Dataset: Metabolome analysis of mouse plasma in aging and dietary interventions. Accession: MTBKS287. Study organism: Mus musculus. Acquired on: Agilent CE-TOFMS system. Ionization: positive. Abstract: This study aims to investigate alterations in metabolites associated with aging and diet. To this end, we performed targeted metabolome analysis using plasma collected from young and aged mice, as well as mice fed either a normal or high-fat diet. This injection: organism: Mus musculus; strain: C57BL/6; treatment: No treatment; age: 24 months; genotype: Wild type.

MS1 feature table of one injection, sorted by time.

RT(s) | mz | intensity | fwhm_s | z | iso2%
1058 | 66.333 | 6.8e3 | 7 | - | -
1058 | 376.235 | 5.9e3 | 7 | - | -
1059 | 147.042 | 2.7e3 | 42 | - | -
1059 | 267.228 | 2.6e3 | 7 | - | -
1059 | 65.982 | 9.2e3 | 4 | - | -
1060 | 425.213 | 6.3e3 | 13 | - | -
1062 | 65.991 | 9.2e3 | 7 | - | -
1062 | 66.418 | 6.2e3 | 5 | - | -
1062 | 64.016 | 2.9e3 | 16 | - | -
1063 | 162.996 | 3.6e3 | 9 | - | -
1064 | 68.017 | 4.2e3 | 15 | - | -
1065 | 66.997 | 3.3e3 | 4 | - | -
1066 | 68.022 | 4.2e3 | 7 | - | -
1067 | 135.027 | 2.8e3 | 5 | - | -
1069 | 65.893 | 1.0e4 | 7 | - | -
1069 | 257.148 | 8.0e3 | 6 | - | -
1069 | 140.071 | 6.3e3 | 9 | - | -
1069 | 66.705 | 4.2e3 | 9 | - | -
1069 | 65.799 | 1.3e4 | 6 | - | -
1069 | 274.163 | 5.3e3 | 7 | - | -
1070 | 162.995 | 4.2e3 | 5 | - | -
1071 | 68.072 | 2.7e3 | 5 | - | -
1072 | 55.037 | 1.1e4 | 16 | - | -
1072 | 182.038 | 2.9e3 | 4 | - | -
1073 | 84.962 | 3.1e3 | 67 | - | -
1073 | 116.996 | 5.9e3 | 16 | - | -
1073 | 162.990 | 4.5e3 | 21 | - | -
1074 | 65.846 | 1.2e4 | 7 | - | -
1074 | 297.238 | 2.7e3 | 8 | - | -
1076 | 107.069 | 3.7e3 | 10 | - | -
1077 | 66.503 | 5.2e3 | 7 | - | -
1077 | 64.017 | 3.7e3 | 41 | - | -
1078 | 67.389 | 2.7e3 | 13 | - | -
1078 | 67.352 | 2.6e3 | 6 | - | -
1079 | 175.109 | 3.9e3 | 7 | - | -
1079 | 67.223 | 3.2e3 | 5 | - | -
1079 | 135.027 | 3.1e3 | 12 | - | -
1081 | 66.189 | 1.3e4 | 6 | - | -
1081 | 425.219 | 6.8e3 | 24 | - | -
1081 | 67.161 | 4.1e3 | 11 | - | -
